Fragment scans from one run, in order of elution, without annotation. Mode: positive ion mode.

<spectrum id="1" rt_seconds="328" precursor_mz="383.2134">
<mz>383.218 313.179 381.204 381.329 319.852 305.251 360.228 145.104 314.182 260.943 277.927 220.175 271.932 310.970 381.154 361.225 150.104 195.107 328.397 131.084 301.965 325.182 335.874 213.976 283.159 307.227 308.232 318.924 344.977 364.006 207.033 68.942 175.030 179.082 327.896 328.321</mz>
<intensity>10000 2881 1354 764 754 745 706 619 619 600 590 561 561 551 551 542 532 513 513 503 503 503 503 493 493 493 493 484 484 484 474 464 464 464 464 464</intensity>
</spectrum>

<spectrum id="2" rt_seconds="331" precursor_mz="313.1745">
<mz>201.080 134.069 141.163 179.031 179.061 267.936 271.017 107.968 311.181 268.158 171.114 215.189 214.916 266.976 165.163 279.229 171.002 115.038 167.102</mz>
<intensity>10000 8952 8952 8772 8597 8423 8073 7899 7544 7369 7020 7020 6845 6845 6490 6490 6315 6141 6141</intensity>
</spectrum>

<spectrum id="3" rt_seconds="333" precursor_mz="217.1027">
<mz>217.104 147.117 196.122 107.086 153.063 174.063 183.123 215.115 119.081 157.100 124.036 135.078 215.147 94.906 185.043 210.919 158.929 197.129 215.084</mz>
<intensity>10000 948 898 865 848 848 799 799 749 732 699 699 699 665 665 665 649 649 566</intensity>
</spectrum>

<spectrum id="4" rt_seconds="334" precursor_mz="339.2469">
<mz>279.043 337.232 107.080 212.959 189.041 327.201 261.121 187.084 325.166 325.077 244.177 272.881 314.867 207.910 211.052 231.993 257.020 297.132 194.081 319.304 211.978 215.137 262.132 161.127 239.177 280.875 321.217 173.053 204.931 220.855</mz>
<intensity>10000 9350 8547 8222 7903 7419 7094 6934 6934 6775 6609 6609 6609 6450 6450 6450 6450 6450 6291 6291 6128 6128 6128 5966 5966 5966 5966 5803 5644 5644</intensity>
</spectrum>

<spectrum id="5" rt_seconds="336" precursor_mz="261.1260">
<mz>259.080 202.881 95.086 187.108 211.052 218.007 192.943 153.946 239.997 162.973 185.104 119.930 163.111 231.172 131.086 188.112 227.058 258.279 259.150 123.086 197.973 213.150 159.079 219.139 259.121 204.925 259.282</mz>
<intensity>10000 7564 7439 7439 7052 6927 6796 6540 6540 6284 6152 5899 5771 5771 5643 5515 5515 5515 5515 5128 5128 5000 4744 4616 4616 4488 4232</intensity>
</spectrum>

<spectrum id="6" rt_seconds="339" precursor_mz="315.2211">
<mz>315.224 313.210 161.021 137.133 109.106 313.168 135.124 97.103 251.236 280.081 277.154 151.146 225.224 243.173 290.077 164.080 310.808 205.090 189.016 204.979 235.196 248.895 239.236 295.204 313.135 133.979 277.207 203.173 313.266 187.108</mz>
<intensity>10000 3940 1075 1013 950 934 903 888 857 810 795 779 763 763 748 717 717 685 654 654 654 654 623 608 592 576 576 561 545 498</intensity>
</spectrum>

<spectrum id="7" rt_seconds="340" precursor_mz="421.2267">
<mz>421.232 292.910 321.146 175.112 240.129 401.204 245.098 313.200 181.106 229.050 249.064 366.863 388.036 296.899 357.205 267.197 288.924 293.176 220.937 337.116 418.233 419.169 267.158 287.159 341.279 226.940 333.272 216.929 314.182 322.144 411.429 339.259 419.234</mz>
<intensity>10000 1083 933 796 754 754 727 727 714 714 699 659 659 645 631 617 590 590 576 576 549 549 535 521 521 508 508 480 480 480 480 384 357</intensity>
</spectrum>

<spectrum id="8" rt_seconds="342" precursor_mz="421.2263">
<mz>421.232 419.241 221.060 226.099 285.953 404.912 178.074 413.204 199.151 254.105 322.144 149.018 295.197 311.261 321.151 326.945 353.871 331.209 146.979 333.258 315.158 107.057 375.258 178.098 193.084 362.053 364.921 321.180 355.701 217.924 256.962 285.990 342.910 305.165 288.929 323.904</mz>
<intensity>10000 1207 681 659 648 626 615 604 571 549 549 538 538 538 538 538 516 494 483 483 472 461 461 439 439 439 439 428 428 417 417 417 417 406 384 384</intensity>
</spectrum>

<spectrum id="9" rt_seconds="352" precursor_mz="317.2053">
<mz>315.226 315.188 217.106 135.120 151.115 315.149 161.094 119.088 315.109 234.230 264.193 215.104 260.927 135.085 232.982 252.965 190.011 237.107 237.172 141.045 197.962 233.025 239.138</mz>
<intensity>10000 988 807 682 682 682 668 640 626 612 612 584 584 570 570 570 556 556 542 515 515 515 501</intensity>
</spectrum>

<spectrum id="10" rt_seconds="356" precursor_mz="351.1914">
<mz>351.195 349.186 191.112 249.112 272.250 218.180 245.123 158.972 287.139 183.139 332.198 234.940 311.855 115.006 161.134 288.087 325.952 217.111 177.127 307.261 349.341 206.069 149.096 229.005 255.099 268.869 165.130</mz>
<intensity>10000 1283 749 735 709 682 682 668 641 628 615 602 602 588 588 575 575 562 548 548 548 535 521 495 495 481 468</intensity>
</spectrum>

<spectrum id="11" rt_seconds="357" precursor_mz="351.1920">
<mz>351.196 349.184 136.977 131.090 188.035 307.897 273.193 137.149 195.108 326.974 313.174 293.136 158.969 216.927 276.016 133.041 253.231 143.071 294.251 178.079 151.075 298.135 123.007 159.120 272.293 329.165 333.185 285.170 285.220 310.241 324.854 229.050 312.193 328.155</mz>
<intensity>10000 1720 820 753 753 753 726 712 685 672 645 632 618 618 605 578 578 551 551 538 524 524 511 497 497 497 497 484 484 484 484 471 471 471</intensity>
</spectrum>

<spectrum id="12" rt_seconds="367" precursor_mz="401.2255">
<mz>401.231 399.276 381.122 261.049 382.129 274.075 387.249 180.079 127.077 132.908 263.124 265.080 364.112 177.092 241.003 313.181 363.116 207.141 301.150 317.120 284.263 337.119 361.183 141.019 222.989 160.955 271.092 297.068 316.182 338.909 397.232 399.214</mz>
<intensity>10000 1344 1008 840 826 756 742 728 700 672 672 672 658 630 602 602 602 574 574 574 560 546 546 532 532 518 504 504 490 490 490 420</intensity>
</spectrum>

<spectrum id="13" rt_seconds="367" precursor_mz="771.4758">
<mz>771.485 342.940 613.600 302.148 304.175 389.174 466.150 292.192 372.119 430.938 301.173 436.929 686.801 229.029 396.951 479.138 336.218 454.774 365.035 686.374 297.190 571.281 559.969 491.479 547.573 356.906 401.228 495.267 362.926</mz>
<intensity>10000 1171 1071 1031 1031 1031 1012 992 933 893 873 853 853 833 833 833 814 814 793 793 754 754 734 714 714 695 695 695 536</intensity>
</spectrum>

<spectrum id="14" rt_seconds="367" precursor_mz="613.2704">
<mz>335.125 301.140 336.126 337.129 333.203 326.214 302.144 297.053 114.101 342.181 335.215 346.213 570.383 255.223 239.131 335.080 367.874 175.913 303.140 334.221 337.104 325.187</mz>
<intensity>10000 3472 2954 1125 657 497 441 432 422 413 394 394 394 366 356 356 347 338 338 338 319 310</intensity>
</spectrum>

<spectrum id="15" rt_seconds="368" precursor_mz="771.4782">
<mz>771.486 354.283 235.141 439.249 349.014 451.030 470.819 226.950 288.925 711.782 751.515 297.832 703.782 302.147 336.272 231.094 283.180 344.127 629.756 768.567 703.745 767.543</mz>
<intensity>10000 953 733 733 718 689 660 630 616 616 616 601 601 587 587 572 557 557 543 543 513 410</intensity>
</spectrum>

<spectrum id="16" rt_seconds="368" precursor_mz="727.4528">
<mz>727.457 441.296 309.202 555.312 292.202 306.867 705.906 243.133 304.970 463.160 443.266 301.135 168.048 515.809 236.134 451.258 439.044 361.898 375.196 641.363</mz>
<intensity>10000 1565 1317 916 878 878 859 820 820 820 801 782 764 764 744 725 706 687 668 611</intensity>
</spectrum>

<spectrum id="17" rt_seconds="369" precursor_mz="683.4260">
<mz>683.434 291.194 402.230 169.081 392.215 405.225 285.307 531.346 132.986 265.158 367.908 487.095 681.622 216.944 260.156 413.270 496.894 565.138 445.876 371.167 401.233 319.119 405.133 417.230 598.385 679.675 235.123 337.196 623.296 237.138 287.126 613.768 253.079 592.838 403.246 418.866</mz>
<intensity>10000 1632 885 575 575 563 552 540 517 517 517 517 517 506 506 506 506 506 494 483 483 471 471 471 471 471 460 460 460 448 448 448 425 425 414 414</intensity>
</spectrum>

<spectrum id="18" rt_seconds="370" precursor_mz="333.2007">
<mz>232.143 191.101 333.205 151.070 192.109 331.186 110.037 250.121 273.151 135.039 152.090 171.124 109.066 187.155 211.975 231.137 264.136 314.214 265.946 287.175 123.044 128.061 331.317 201.125 233.148 120.958 331.107 125.944 165.022 250.146 147.117 234.156 150.064 167.071 304.949 101.003</mz>
<intensity>10000 1902 1244 1036 939 927 720 671 671 634 622 622 598 598 598 598 598 598 573 573 561 561 549 536 536 524 524 512 512 512 500 500 475 475 464 451</intensity>
</spectrum>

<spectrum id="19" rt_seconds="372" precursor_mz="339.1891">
<mz>301.141 339.191 302.145 229.023 299.324 297.877 319.147 144.106 213.988 310.906 128.957 268.069 337.239 314.207 331.914 337.101 196.043 279.053 305.116 196.130 135.011 94.952 162.902 279.102 257.185 201.046</mz>
<intensity>10000 8931 722 597 539 529 520 500 462 452 433 433 404 395 395 395 385 385 385 375 366 346 346 337 298 289</intensity>
</spectrum>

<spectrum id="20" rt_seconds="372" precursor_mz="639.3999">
<mz>639.407 363.250 365.125 333.204 361.225 301.143 553.295 362.235 226.956 376.245 363.110 377.157 142.063 361.126 501.875 185.086 298.079 184.107 235.061 331.183 362.932 158.964 359.215 135.041 359.184 373.206 637.460 431.153 237.040 615.119 348.196 365.192 360.231 363.190 552.881 554.290</mz>
<intensity>10000 1594 1305 1268 1250 1141 1141 1105 1087 996 978 906 870 870 870 851 833 815 815 815 815 779 761 743 743 743 743 724 707 707 688 688 670 652 652 616</intensity>
</spectrum>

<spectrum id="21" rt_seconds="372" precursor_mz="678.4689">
<mz>661.461 401.226 230.190 302.145 133.082 247.208 335.266 396.194 147.095 371.167 367.942 215.084 333.216 400.223 270.119 319.215 495.914 372.910 455.334 402.236 614.794 399.198 413.248 467.341 221.132 372.153 603.384 403.234</mz>
<intensity>10000 9276 8257 8117 7101 6953 6953 6665 6521 6521 6374 6230 6230 6230 6086 5942 5942 5794 5506 5362 5362 5218 5218 5218 5070 5070 5070 3912</intensity>
</spectrum>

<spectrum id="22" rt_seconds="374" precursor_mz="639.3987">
<mz>639.406 333.203 331.184 247.134 553.279 364.222 438.965 347.165 362.921 501.799 578.429 184.112 315.192 361.216 421.207 360.884 192.109 284.921 364.249 637.414 553.340 571.162 340.192 355.171 593.987 231.115 348.193 493.307 572.218 301.142 396.899 524.942 248.201 273.144 377.234 332.194</mz>
<intensity>10000 967 657 573 535 479 460 423 423 423 423 413 413 413 413 404 394 394 394 394 385 385 376 366 366 357 357 357 357 347 347 347 329 329 329 310</intensity>
</spectrum>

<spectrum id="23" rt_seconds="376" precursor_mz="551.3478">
<mz>551.354 465.255 109.884 425.211 510.493 368.198 167.076 549.359 423.309 423.170 220.937 382.171 186.081</mz>
<intensity>10000 1406 1191 1094 1016 879 859 859 840 781 762 684 645</intensity>
</spectrum>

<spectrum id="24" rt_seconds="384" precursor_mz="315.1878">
<mz>315.191 313.210 251.205 274.148 150.870 241.952 225.148 211.144 231.908 248.964 149.059 171.100 251.242 147.117 292.151 245.011 298.248 156.104 165.097 273.107 253.158 107.961 164.098 219.042 179.140 225.220 236.986 313.175</mz>
<intensity>10000 4176 1685 1574 1367 1311 1086 1012 955 880 861 824 787 768 768 749 749 730 730 730 712 674 674 674 656 656 618 599</intensity>
</spectrum>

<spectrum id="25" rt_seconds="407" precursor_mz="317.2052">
<mz>315.225 255.171 315.151 247.092 208.104 64.019 115.040 172.969 205.163 240.987 245.060 142.020 177.129 213.170 273.222 232.894 195.138 254.254 300.213 312.895 315.106 265.848 293.176 158.102 171.004 176.113 301.210 171.113 232.099 140.110 150.901 235.198</mz>
<intensity>10000 1332 1250 987 954 905 872 855 822 806 789 773 773 773 757 740 724 707 707 674 674 658 658 641 641 641 641 625 625 609 609 576</intensity>
</spectrum>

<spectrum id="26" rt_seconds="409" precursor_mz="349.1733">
<mz>349.178 347.254 132.988 328.158 205.124 116.105 288.921 253.975 165.096 117.068 309.197 290.687 307.128 318.156 347.174 285.116 324.101 242.884 279.106 347.215</mz>
<intensity>10000 1339 929 898 819 787 787 756 693 662 662 646 630 598 598 583 583 567 551 520</intensity>
</spectrum>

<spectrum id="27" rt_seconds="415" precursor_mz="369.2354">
<mz>369.239 327.196 367.249 310.205 350.266 309.208 345.682 218.132 352.154 124.077 337.211 133.082 293.206 159.082 161.157 205.078 210.038 159.119 299.152 294.209 343.931 276.237 365.149 197.204 289.152 298.914 219.103 253.151 260.197 323.148 235.085 309.147 353.294 291.233 325.190 268.261</mz>
<intensity>10000 1356 1356 1196 1085 989 989 925 925 877 877 829 814 798 798 798 798 781 765 750 750 718 718 702 702 702 686 670 654 654 638 638 638 622 622 606</intensity>
</spectrum>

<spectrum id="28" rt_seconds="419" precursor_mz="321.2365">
<mz>321.240 319.221 319.139 287.905 221.157 318.664 271.243 172.980 244.958 273.194 161.130 123.080 276.211 129.020 255.166 193.137 178.135 258.956 129.987</mz>
<intensity>10000 1442 531 309 303 298 293 263 253 238 228 223 223 212 197 192 187 187 177</intensity>
</spectrum>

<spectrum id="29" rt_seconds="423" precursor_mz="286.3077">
<mz>286.310 284.331 284.301 220.936 257.243 214.087 255.179 284.213 158.964 224.107 163.146 225.943 274.728 116.105 158.012 159.974 215.096 145.101 141.961 189.024 211.121 237.095 146.117 217.111 101.055 241.216 268.262 137.098 183.061 186.135 127.144 268.304 284.122</mz>
<intensity>10000 3057 1012 743 732 646 592 592 549 538 527 506 495 484 484 484 463 452 441 431 431 431 420 420 409 409 409 398 398 398 388 388 377</intensity>
</spectrum>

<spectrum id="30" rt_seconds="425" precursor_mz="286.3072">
<mz>286.310 284.331 169.148 111.119 245.908 184.174 142.122 191.104 217.152 284.088 131.095 205.007 240.154 268.268 225.074 158.129 257.195 215.200 242.100 201.077 269.296 225.166 220.934 257.240 261.898 284.295</mz>
<intensity>10000 1904 638 617 584 574 552 498 476 476 465 465 444 444 433 422 422 411 411 400 400 390 379 379 379 357</intensity>
</spectrum>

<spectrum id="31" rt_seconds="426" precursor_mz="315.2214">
<mz>315.223 313.211 313.171 187.228 273.969 144.048 294.872 117.069 277.012 232.181 99.096 189.942 216.911 281.251 255.131 148.906 269.907</mz>
<intensity>10000 1931 1810 860 800 769 754 709 709 679 618 618 603 603 543 528 528</intensity>
</spectrum>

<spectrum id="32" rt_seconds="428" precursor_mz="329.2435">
<mz>283.206 145.102 265.193 169.102 201.129 117.068 327.206 173.132 135.119 129.070 173.093 195.117 161.134 131.085 157.101 207.136 255.208 189.127 255.172 223.146 239.185 133.102 171.115 119.085 327.217 268.278 286.315 295.231 169.146 227.156 210.134 284.208 153.129 132.990 285.912 286.277</mz>
<intensity>10000 6824 6364 5860 5860 5441 4688 4395 4061 3809 3724 3724 3683 3557 3516 3475 3431 3097 3097 2678 2678 2637 2637 2594 2594 2553 2511 2511 2469 2469 2385 2385 2301 2260 2260 2260</intensity>
</spectrum>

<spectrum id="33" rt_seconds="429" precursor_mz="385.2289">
<mz>298.190 257.152 309.200 177.090 299.196 315.191 383.215 218.124 297.186 316.194 368.227 123.002 298.224 289.156 207.218 161.096 258.158 138.072 221.132 340.868 103.039 241.135 129.093 157.103 178.095 187.152 249.888 110.037 383.315 123.080 318.937 383.273 371.226 151.070 217.126 244.139</mz>
<intensity>10000 4270 3198 2773 2551 2145 1775 1534 1498 1478 1368 1165 1127 1109 1053 998 998 961 961 961 887 887 869 869 869 869 869 850 850 832 832 832 814 758 739 739</intensity>
</spectrum>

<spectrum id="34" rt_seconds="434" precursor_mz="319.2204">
<mz>319.225 317.210 225.217 172.114 271.200 234.900 309.186 316.232 255.013 217.851 279.052 317.166 303.224 132.088</mz>
<intensity>10000 1644 576 513 492 471 450 450 419 408 398 388 377 367</intensity>
</spectrum>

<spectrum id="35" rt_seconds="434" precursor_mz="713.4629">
<mz>369.239 713.463 367.223 711.428 370.237 257.147 563.289 385.237 414.272 247.127 419.289 436.093 598.019 365.823 368.221 479.277 345.243 371.251 327.200 470.193 300.900 365.020 401.244 401.116 372.257 403.176 313.178 389.170 612.127 710.476 339.197</mz>
<intensity>10000 2922 1865 1703 1615 837 778 690 690 661 661 661 661 646 646 646 632 632 617 602 587 587 587 573 558 558 543 514 514 514 485</intensity>
</spectrum>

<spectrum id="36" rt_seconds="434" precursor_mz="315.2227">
<mz>315.226 313.218 141.097 135.117 268.910 277.220 288.198 217.202 269.253 251.062 313.182</mz>
<intensity>10000 2043 1013 977 958 742 742 687 669 633 434</intensity>
</spectrum>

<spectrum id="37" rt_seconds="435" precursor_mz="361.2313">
<mz>274.191 343.222 235.130 133.098 344.223 315.148 276.168 275.192 260.168 329.249 111.081 286.307 301.209 179.143 283.212 145.106 219.130 259.126 281.190 189.161 191.145 147.112 149.098 239.137 307.185 320.247 203.188 121.064 149.028 359.211 233.149 253.202 306.188 174.097 237.141 249.155</mz>
<intensity>10000 3792 3708 1886 1801 1737 1462 1377 1356 1334 1293 1293 1293 1208 1165 1080 1080 1080 1080 1060 1060 1038 1038 1038 1038 1038 1017 995 995 995 975 975 975 953 953 953</intensity>
</spectrum>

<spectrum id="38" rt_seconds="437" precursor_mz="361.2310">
<mz>235.129 274.190 315.191 343.224 359.219 223.129 233.150 236.137 306.173 275.192 276.166 159.120 237.144 143.056 209.116 145.111 135.120 197.134 291.193 279.153 285.230 337.116 303.223 193.098 195.129 260.178 314.189 308.162 207.130 302.188 269.198 275.158 301.211 166.103 201.995 273.182</mz>
<intensity>10000 4014 2854 1990 1990 1909 1500 1484 1436 1403 1207 1028 1011 963 963 897 881 848 848 815 815 815 783 750 750 750 750 734 718 718 701 701 701 685 685 685</intensity>
</spectrum>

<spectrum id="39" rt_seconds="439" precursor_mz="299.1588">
<mz>251.200 299.163 252.204 233.192 149.134 297.237 205.194 109.103 215.179 135.115 125.095 167.147 229.121 139.110 141.094 135.086 95.085 153.098 195.137 231.130 120.093 145.101 165.129 179.145 198.208 143.109 146.109 224.137 155.136 163.110 239.183 96.092 111.116 159.117 167.103 111.080</mz>
<intensity>10000 5688 3047 2476 1904 1755 1660 1415 1388 1251 1129 1116 1116 1088 1088 1061 1034 912 912 844 776 776 776 762 762 735 721 707 694 694 694 681 681 681 681 667</intensity>
</spectrum>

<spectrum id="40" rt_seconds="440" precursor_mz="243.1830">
<mz>243.186 228.160 213.137 186.115 200.132 201.137 161.068 150.064 196.096 157.075 210.107 118.039 213.191 204.090 195.142 221.147 155.054 171.121 171.092 201.164 144.058 199.120 227.150 185.105 215.162 159.113 198.130 241.172 227.081 188.130 214.140 229.167 187.120</mz>
<intensity>10000 2064 1556 1390 833 833 666 464 456 442 420 398 391 384 369 369 362 362 348 340 333 333 333 326 326 319 304 304 290 275 275 268 261</intensity>
</spectrum>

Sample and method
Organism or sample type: Cyanobacteria
MS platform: maXis
Preparation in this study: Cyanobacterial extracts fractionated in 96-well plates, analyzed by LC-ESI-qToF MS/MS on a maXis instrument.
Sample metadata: method: LC-ESI-qToF MS/MS, maXis
Project: Cyanobacteria
MassIVE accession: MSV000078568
